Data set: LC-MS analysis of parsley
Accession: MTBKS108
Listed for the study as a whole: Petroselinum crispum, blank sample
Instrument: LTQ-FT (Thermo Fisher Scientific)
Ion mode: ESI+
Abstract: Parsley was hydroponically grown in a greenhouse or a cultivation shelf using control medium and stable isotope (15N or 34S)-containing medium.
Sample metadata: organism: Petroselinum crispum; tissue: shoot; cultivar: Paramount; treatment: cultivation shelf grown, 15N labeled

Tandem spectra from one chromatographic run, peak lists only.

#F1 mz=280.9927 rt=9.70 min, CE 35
          mz            I
    223.9247            4
    237.0495            8
    238.0703            2
    239.8196          100
    253.2841            4
    263.2524            3
    265.0505            4
    269.7954            4
    270.7699            2

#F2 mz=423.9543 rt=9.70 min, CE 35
          mz            I
    382.9388          100
    400.4669           23

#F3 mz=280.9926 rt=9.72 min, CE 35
          mz            I
    183.0441            5
    221.2022            5
    223.9804           15
    224.9169            4
    236.8976           21
    239.2102           10
    239.9363          100
    253.0268           29
    254.1591            3
    257.1263            6
    259.9289            5
    262.9546           21
    265.1205            6
    271.3404            9

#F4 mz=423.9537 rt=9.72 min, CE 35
          mz            I
    383.0113          100
    400.4275           24

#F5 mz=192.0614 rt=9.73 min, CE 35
          mz            I
    135.9436           98
    148.1709           13
    151.0035           35
    164.0672          100
    169.1943            5
    179.9617           10
    181.8913            4

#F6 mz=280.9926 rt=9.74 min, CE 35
          mz            I
    235.0776            3
    239.8995          100
    257.0888            5
    257.7502            3

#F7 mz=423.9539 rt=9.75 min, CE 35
          mz            I
    382.9248          100
    400.3633           24

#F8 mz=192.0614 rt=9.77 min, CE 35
          mz            I
    109.9701            5
    120.8449            8
    126.8595            4
    132.8874           21
    136.0673           41
    144.0086           13
    146.1019            3
    148.0638           27
    150.9759           25
    163.8989          100
    164.8335            7
    165.9878           12
    173.9008           26

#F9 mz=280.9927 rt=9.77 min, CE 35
          mz            I
    217.9262            2
    224.0374            6
    225.0121            3
    235.0454            8
    236.7928            6
    239.7758          100
    253.0096            7
    269.2036            2

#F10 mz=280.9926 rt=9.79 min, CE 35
          mz            I
    223.9688            3
    235.1687            5
    236.9955            4
    239.2730           20
    239.9381          100
    241.9380            3
    252.9123            5
    257.2099            8
    263.0787            2

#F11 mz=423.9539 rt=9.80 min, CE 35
          mz            I
    382.9269          100
    400.3500           25

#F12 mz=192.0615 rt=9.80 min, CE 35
          mz            I
    105.0928            5
    117.9011           11
    135.9925           31
    136.9605            4
    147.9595           48
    151.0122           50
    154.0359            5
    163.9377          100
    174.0780           34
    175.1956           10
    180.1431           23
    181.0200           12
    182.0692           14

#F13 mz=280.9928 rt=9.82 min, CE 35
          mz            I
    223.9401            5
    235.1568            5
    236.9316            6
    237.9928            3
    239.8021          100
    253.0735            9
    263.1810            3
    264.8574            4

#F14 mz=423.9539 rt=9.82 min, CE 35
          mz            I
    382.9199          100
    399.5768            4
    400.5014           22

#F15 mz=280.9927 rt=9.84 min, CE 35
          mz            I
    223.9738            2
    235.0184            3
    237.1506            6
    239.8936          100
    252.9991           10
    257.1464            5
    257.8677            8
    263.0967            6
    265.0836            3

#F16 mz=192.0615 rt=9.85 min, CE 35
          mz            I
     81.9519            5
     99.1190            6
    105.9827            6
    120.9230            6
    136.1048           10
    148.1381           35
    151.0431           29
    163.9958          100
    168.9914           15
    173.9998           10
    174.8097           15
    183.1178           27
    185.8513           11

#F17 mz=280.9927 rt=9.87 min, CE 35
          mz            I
    182.8434            3
    211.1548            2
    223.9741            3
    237.0616            7
    239.7943          100
    252.9991           13
    254.9731            3
    256.1384            2
    257.1689            4
    258.0435            2
    270.8203            3

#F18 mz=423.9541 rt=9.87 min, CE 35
          mz            I
    382.9116          100
    400.4228           27

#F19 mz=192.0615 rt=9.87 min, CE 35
          mz            I
    135.9400           28
    136.9729           14
    147.1612            6
    148.1671           13
    162.1087            5
    164.0101          100
    179.9644           17

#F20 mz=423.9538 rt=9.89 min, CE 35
          mz            I
    382.9255          100
    400.4926           23

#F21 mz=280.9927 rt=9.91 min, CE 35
          mz            I
    223.9641            7
    225.0193            3
    234.9860            7
    236.9297            4
    239.9283          100
    245.1187            2
    252.8991            5
    261.0384            2
    262.9479            4
    265.1991            2
    271.0093            5
    272.0738            2

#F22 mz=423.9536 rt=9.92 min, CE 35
          mz            I
    382.9034          100
    399.1266            2
    399.7747            3
    400.4851           21

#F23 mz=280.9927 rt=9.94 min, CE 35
          mz            I
    223.9715            4
    235.0966            2
    237.1818            3
    239.7995          100
    252.9530            4
    257.2688            9
    263.1934            3

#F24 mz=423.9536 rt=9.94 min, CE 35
          mz            I
    382.9195          100
    399.9374           13
    400.6885           15

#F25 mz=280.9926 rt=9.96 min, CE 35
          mz            I
    224.0484            5
    239.8563          100
    252.7590            3
    257.2523            7
    257.8969            3
    263.0490            3
    264.2245            3

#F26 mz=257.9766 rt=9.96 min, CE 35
          mz            I
    199.0205          100
    211.1011            4
    211.9594            8
    213.0414           17
    214.0056            8
    216.1026           21
    216.9009           33
    225.0181           12
    231.0801            5
    237.1109            4
    239.0364           40
    239.9400          100
    243.0374            5
    247.9483            4

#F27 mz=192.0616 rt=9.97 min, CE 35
          mz            I
     99.9479           33
    135.9872           11
    148.0759           30
    150.9968          100
    164.1304           47
    174.1283           22
    176.8755           11
    184.1348           27

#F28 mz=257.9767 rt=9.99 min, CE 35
          mz            I
    185.0989            5
    198.9579           75
    200.8717            4
    211.0491            5
    212.0103            9
    213.0072            9
    214.0423            4
    216.0896           15
    216.8676           28
    225.1788            3
    229.0523            7
    234.9097            6
    238.9250           37
    239.9214          100

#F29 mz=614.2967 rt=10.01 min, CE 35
          mz            I
    214.9454            8
    498.9457            4
    500.0217            7
    540.0189            5
    541.1230            5
    556.8451            9
    557.9948            5
    567.8845          100
    568.9720           11
    572.9948            4
    584.4615           11
    585.3054           38
    586.3246            5
    586.9920            5

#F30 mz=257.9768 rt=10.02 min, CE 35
          mz            I
    140.9494            2
    198.9137          100
    201.2314            5
    212.0089           13
    213.0708           13
    213.9645            9
    215.0043            3
    216.1212           10
    216.9319           43
    229.2841            4
    230.1316            6
    235.0234            5
    238.9126           28
    239.9990           97

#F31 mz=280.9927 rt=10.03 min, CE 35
          mz            I
    236.9675            6
    239.1860           12
    239.9194          100
    262.7924            7
    272.8463            2

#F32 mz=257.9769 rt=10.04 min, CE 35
          mz            I
    185.1406            8
    198.9760          100
    200.8964            5
    211.1223            5
    212.0381            7
    213.0692           15
    214.0029           19
    215.9106           28
    216.9658           50
    225.0689            7
    234.8083           14
    239.1891           43
    239.9566           90
    241.0441            5

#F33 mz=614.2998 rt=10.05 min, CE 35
          mz            I
    469.0383            4
    499.1347            5
    500.0504            4
    500.9275            4
    517.8887            4
    541.0970            4
    556.7192            2
    566.8056            3
    567.9097          100
    569.0258            9
    584.0705            4
    584.7305           18
    585.5139           38
    586.7875            9

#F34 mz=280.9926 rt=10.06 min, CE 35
          mz            I
    236.9725            5
    239.8796          100
    253.0242            5
    256.9474            4
    257.7288            6
    263.0065            7
    265.1984            3
    271.1247            2

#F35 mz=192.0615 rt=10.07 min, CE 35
          mz            I
    136.0037           24
    147.1259            9
    148.1729            6
    151.0503           17
    164.0110          100
    165.8701           10
    168.1921            4
    174.9367            4
    177.8350            5

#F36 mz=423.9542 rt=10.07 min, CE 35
          mz            I
    382.9191          100
    399.1949            3
    400.4828           24

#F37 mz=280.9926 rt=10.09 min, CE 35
          mz            I
    224.0854            3
    235.1681            3
    237.0643            7
    239.7744          100
    253.0474            2
    257.2714            9
    257.9395            3
    263.1562            7

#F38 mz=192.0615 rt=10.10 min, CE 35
          mz            I
    105.0747           13
    105.9154            3
    142.1608            7
    145.9300            9
    148.1917            4
    150.9755           66
    163.1638           22
    164.1193          100
    165.9960           14
    169.1099            3
    172.8848            7
    173.9690           18
    176.9441           14
    183.1618           16

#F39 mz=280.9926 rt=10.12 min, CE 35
          mz            I
    227.1313            4
    235.0466            2
    236.9653            4
    239.2073           14
    239.8531          100
    253.0605            3
    254.9779            3
    258.0856            6
    260.1024            2
    263.0632            9
    265.1764            4

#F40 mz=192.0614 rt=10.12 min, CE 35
          mz            I
    119.0146            7
    145.9313           24
    148.0235           13
    149.8116           28
    150.9022          100
    151.8213            9
    156.0401           79
    163.9177           57
    169.0225            8
    173.8176           40
    174.7837           17
    176.9884           25
    180.1239           31
    187.0649           28

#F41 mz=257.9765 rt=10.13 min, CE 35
          mz            I
    198.9451          100
    211.0008            4
    212.0610            9
    213.0405            5
    213.9345            5
    215.0629            3
    216.2440           11
    216.8973           87
    230.0541            3
    234.9894           23
    239.1506            6
    239.9768           31
    240.7803            2

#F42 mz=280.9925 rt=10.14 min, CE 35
          mz            I
    224.0318            3
    225.1198            2
    234.1473            3
    235.0581            4
    237.1203            4
    239.7845          100
    253.0672            5
    256.8445            4
    258.1120            9
    262.9991           10
    265.1408            7
    266.2379            3
    269.0865            3
    273.1252            3

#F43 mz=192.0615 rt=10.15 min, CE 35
          mz            I
     56.9703            4
     84.0724            6
    118.9608            5
    148.0573            6
    149.8637           31
    150.9052          100
    156.1630           94
    161.8803           10
    164.0885           49
    169.0342           25
    173.1663            8
    174.1574           44
    176.9157           22
    179.8943            4

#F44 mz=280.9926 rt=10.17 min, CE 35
          mz            I
    223.0524            3
    224.0003            6
    227.8431            4
    234.9766            4
    237.0773            7
    239.2376           14
    239.8976          100
    253.1685            5
    257.2980           21
    260.2553            4
    263.2625            8
    265.0746            5
    266.8307            4
    272.0608            4

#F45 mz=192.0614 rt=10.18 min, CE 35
          mz            I
     70.9465            7
    125.9527            3
    136.1099            5
    145.9593            9
    148.1164           21
    149.9963           86
    150.9861           99
    156.1225          100
    164.0696           79
    166.0945            4
    168.9058           20
    173.0277            6
    173.9274           35
    176.9348           21

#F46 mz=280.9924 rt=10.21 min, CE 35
          mz            I
    153.1369            2
    228.2752            3
    234.9517            3
    236.9219            3
    239.8162          100
    244.9810            3
    257.1060            9
    257.9564            7
    260.3169            3
    263.2960            6
    264.9915            6
    269.2387            2

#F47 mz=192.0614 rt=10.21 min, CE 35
          mz            I
    105.0610            3
    135.9533           11
    146.0641            3
    148.0572            8
    149.8237           44
    150.9764          100
    156.1485           49
    163.9004           62
    169.0127            5
    170.9984           12
    173.9776           23
    176.9994           11
    179.9735            9
    182.8138            4

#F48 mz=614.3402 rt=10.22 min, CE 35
          mz            I
    460.2068            9
    483.1570            9
    499.0845            9
    500.2626           34
    512.9388            9
    515.3691           14
    548.7488           10
    567.9250          100
    568.9728           19
    585.0831           33
    585.7852           49
    586.6213           10
    590.9129            9
    600.0729           10

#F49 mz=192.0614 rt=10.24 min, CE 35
          mz            I
    118.9544            2
    121.0163            2
    135.9836            5
    145.9951            3
    148.0586            8
    149.8431           32
    150.9534          100
    156.1218           16
    163.9886           20
    173.0471            3
    173.8835           14
    176.9964            7
    179.9557            9

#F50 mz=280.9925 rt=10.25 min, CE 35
          mz            I
    237.0970            7
    239.8121          100
    257.2446            9
    258.1347            2
    260.1703            4
    260.8562            2
    262.9318            9
    265.2064            6

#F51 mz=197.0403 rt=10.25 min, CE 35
          mz            I
    105.0218           11
    118.9675            5
    137.9992            4
    139.0387            6
    141.1843            6
    150.9784          100
    152.8929            3
    155.9954           26
    161.0936            3
    168.9885            7
    176.0455            8
    177.9851            4
    179.0141           25
    184.8301            6

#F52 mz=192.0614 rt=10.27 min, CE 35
          mz            I
    119.0509            2
    135.9485           15
    146.0708            2
    147.9000            2
    149.8496           44
    150.8912          100
    156.1279           34
    164.0458           41
    168.9285            3
    173.0793            4
    173.9743           24
    176.9301           15
    180.1343           16

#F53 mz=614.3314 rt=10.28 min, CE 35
          mz            I
    393.9680           35
    486.8275           32
    501.7761           43
    517.8922           46
    567.8752          100
    569.5218           76
    570.9405           56
    585.9671           56
    590.7288           29
    592.7999           30
    596.2876           27
    599.8557           27
    605.1235           81
    606.0954           45

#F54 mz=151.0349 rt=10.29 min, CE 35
          mz            I
    109.9058          100
    127.9049            5

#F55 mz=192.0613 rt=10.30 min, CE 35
          mz            I
    136.0679            7
    145.9806            3
    147.8828            3
    150.9362          100
    156.0982           14
    161.8548            2
    163.9221           36
    171.1214           20
    173.8045           14
    176.9554           10
    179.9763           11
    182.9363            2

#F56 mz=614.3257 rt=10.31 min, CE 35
          mz            I
    499.9471           29
    541.4627           19
    542.1783           29
    566.9775           20
    567.7984           90
    575.9088           42
    584.9443           25
    587.0884           70
    590.5136           37
    598.4095           82
    599.5076           43
    600.2756           23
    604.9642          100
    608.7422           35

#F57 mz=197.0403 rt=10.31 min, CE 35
          mz            I
    104.9407           10
    119.1067            3
    139.0846            6
    150.9795          100
    153.0415            3
    154.8791            4
    156.0024           25
    169.0005            5
    179.1238           13
    187.8459            2

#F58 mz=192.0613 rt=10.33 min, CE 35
          mz            I
    108.9918            2
    119.1497            6
    136.0244           16
    146.8935            4
    148.1008            4
    149.9460           27
    150.9759          100
    156.1073           17
    157.0282            3
    163.9392           26
    169.0463            2
    173.9487           24
    176.9163            9
    180.0366           29

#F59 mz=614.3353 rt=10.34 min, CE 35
          mz            I
    386.0247           27
    499.9840           39
    501.1147           20
    547.0721           49
    556.5310           35
    568.0175          100
    570.5325           97
    584.0029           26
    584.7587           22
    585.7427           45
    586.9138           53
    593.4656           62
    596.1157           56
    601.5558           79

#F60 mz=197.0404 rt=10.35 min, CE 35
          mz            I
    104.9869           10
    111.1005            4
    119.0258            4
    135.1394            6
    139.0263            8
    141.0217            6
    150.9818          100
    153.0238            2
    155.9730           39
    161.0906            4
    169.0940            4
    174.0541            3
    178.8909           23
    187.7834            4

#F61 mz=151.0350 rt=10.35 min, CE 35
          mz            I
    109.8951          100
    127.8448            6

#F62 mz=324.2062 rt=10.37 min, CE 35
          mz            I
    212.1246            3
    268.1728          100

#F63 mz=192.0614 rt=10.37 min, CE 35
          mz            I
    119.0080            7
    122.1176            4
    135.9294           17
    145.9073            3
    149.8686           41
    150.9231          100
    156.1654           24
    163.9740           28
    168.8182            6
    171.0602           25
    173.7963           34
    176.9329            8
    180.1796           28
    183.2213            6

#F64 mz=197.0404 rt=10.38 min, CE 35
          mz            I
    104.9092           17
    118.9768            5
    134.9924            4
    139.1320            7
    141.1707            6
    150.9975          100
    153.0101            3
    156.0209           31
    161.1411            4
    168.1267            3
    169.1310            4
    175.8887            7
    179.0672           23
    185.0723            4

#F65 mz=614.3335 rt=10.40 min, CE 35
          mz            I
    402.8006           19
    425.9756           46
    501.0433           49
    556.1087           24
    559.6495           20
    567.9789          100
    576.6745           20
    591.0787           31
    596.3517           51
    600.0626           91
    602.3389           35
    604.6823           83
    605.3388           40
    607.8402           23

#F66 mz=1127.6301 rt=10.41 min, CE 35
          mz            I
    972.4341          100
   1099.4839           47

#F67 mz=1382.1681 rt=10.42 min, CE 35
          mz            I
   1321.9574          100

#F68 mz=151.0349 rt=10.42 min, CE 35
          mz            I
    109.8927          100
    127.9511            6

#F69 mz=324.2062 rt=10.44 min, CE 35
          mz            I
    212.0750            3
    268.2021          100

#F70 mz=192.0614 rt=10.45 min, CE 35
          mz            I
    119.0144            4
    136.0018            6
    147.9368            6
    149.8331           54
    150.8945          100
    156.0623            5
    163.9563           40
    171.1382           13
    173.9538           33
    176.8663           34
    177.8416            3
    179.8677            6
    183.0723            6
    189.1751           10

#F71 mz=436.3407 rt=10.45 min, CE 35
          mz            I
    148.8909            5
    341.1581            3
    345.8750            3
    355.1137            4
    387.8232            9
    390.3767           26
    391.1343          100
    395.0072            5
    400.2520            4
    413.0779            8
    415.4129            5
    419.1582            4
    421.0021            3
    423.4777            5

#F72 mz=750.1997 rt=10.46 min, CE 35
          mz            I
    601.9579           24
    725.2413          100
    740.9637           46

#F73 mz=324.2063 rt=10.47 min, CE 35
          mz            I
    212.1853            4
    268.1476          100

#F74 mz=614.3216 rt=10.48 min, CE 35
          mz            I
    507.3355           51
    537.4721           60
    568.0110           85
    582.6950           74
    584.4910           35
    590.9620          100
    595.7401           33
    596.5126           47
    597.2988           35
    598.3001           81
    599.1923           63
    602.7331           72
    604.7402           89
    609.9678           42

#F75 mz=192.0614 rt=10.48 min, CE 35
          mz            I
    118.9697           12
    135.0367            5
    135.8937           10
    145.9795           16
    150.0025           30
    150.9212          100
    155.0669            5
    156.1138            7
    160.0701            6
    164.0247           32
    170.9984           15
    173.9648           21
    175.1289            6
    176.9026           33

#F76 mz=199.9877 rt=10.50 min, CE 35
          mz            I
    158.8803          100

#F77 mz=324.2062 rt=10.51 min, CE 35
          mz            I
    212.0714            3
    268.1713          100

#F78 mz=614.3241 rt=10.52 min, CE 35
          mz            I
    280.2339           40
    416.3101           12
    483.5665           69
    548.3080           64
    568.2004           21
    577.9522           22
    590.8410           56
    595.3609           38
    596.1649          100
    605.2407           46
    605.8939           32

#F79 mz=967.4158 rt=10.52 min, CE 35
          mz            I
    339.2543           15
    572.9959           32
    711.8965           59
    771.1021           57
    820.6657           70
    881.2952           89
    920.8566           16
    924.6543           41
    935.2909          100
    939.2746           50

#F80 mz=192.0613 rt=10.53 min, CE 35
          mz            I
    119.0853            9
    131.9777            5
    135.8801           14
    145.9498            6
    149.9989           38
    150.9359          100
    156.1999            7
    159.9934            3
    164.0489           12
    171.1931           15
    173.9958           15
    176.9430           22
    179.8664           15
    183.1691            9

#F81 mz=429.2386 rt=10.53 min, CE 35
          mz            I
    170.9723           17
    229.2565           12
    257.0591           12
    267.3234           12
    281.1039           10
    301.3553            9
    341.1287           34
    345.2168           13
    382.8529           26
    383.8530           22
    388.0569           22
    392.9237           11
    410.4851           12
    411.4882          100

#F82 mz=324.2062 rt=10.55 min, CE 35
          mz            I
    212.1139            3
    268.1655          100

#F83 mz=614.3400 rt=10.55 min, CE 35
          mz            I
    397.9382           26
    399.1019           45
    404.3853           24
    423.3046           31
    445.2819           34
    479.0940           36
    529.6728           17
    531.2448           75
    547.8568           17
    567.9628          100
    568.8770           20
    585.7103           21
    596.1008           36
    597.5917           28

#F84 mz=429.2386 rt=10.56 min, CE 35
          mz            I
    185.1525            9
    247.0097           12
    276.9112           27
    288.3016            9
    292.8463           20
    299.1923           10
    340.9755           11
    345.0757           31
    361.0638           17
    382.4245            9
    383.2648           36
    385.1676           15
    410.6860           23
    411.4683          100

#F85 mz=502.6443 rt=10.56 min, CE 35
          mz            I
    236.9225           24
    287.0545           18
    305.1084           22
    321.0330           35
    335.7137           20
    369.0082           12
    388.0580           25
    389.2561           44
    418.1239           27
    419.3301           31
    456.0821          100
    457.0727           36
    484.1541           13
    485.2707           12

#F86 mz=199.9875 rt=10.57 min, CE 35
          mz            I
     84.0582            2
    158.9883          100
    181.9419            2

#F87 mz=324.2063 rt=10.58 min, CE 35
          mz            I
    212.0514            3
    268.1461          100

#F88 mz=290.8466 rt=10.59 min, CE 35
          mz            I
    122.8831            2
    206.7949          100

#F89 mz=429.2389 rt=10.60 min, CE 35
          mz            I
    271.1973            6
    274.8905           14
    276.8735           22
    289.3002            6
    290.7974           23
    292.8631           63
    342.8907           14
    344.2911           10
    344.9402          100
    361.1228           13
    369.2341            8
    393.4474            8
    410.3893            7
    411.4117           26

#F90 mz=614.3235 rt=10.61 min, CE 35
          mz            I
    225.8100            2
    290.7157            3
    376.9399            5
    393.7720            9
    438.3361            3
    444.8952            6
    445.8797           18
    461.7791           11
    478.8188           10
    505.9627            3
    527.7241           11
    529.6992          100
    530.5369            4
    568.2386            9

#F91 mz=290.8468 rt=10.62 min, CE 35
          mz            I
    122.8942            2
    206.8667          100
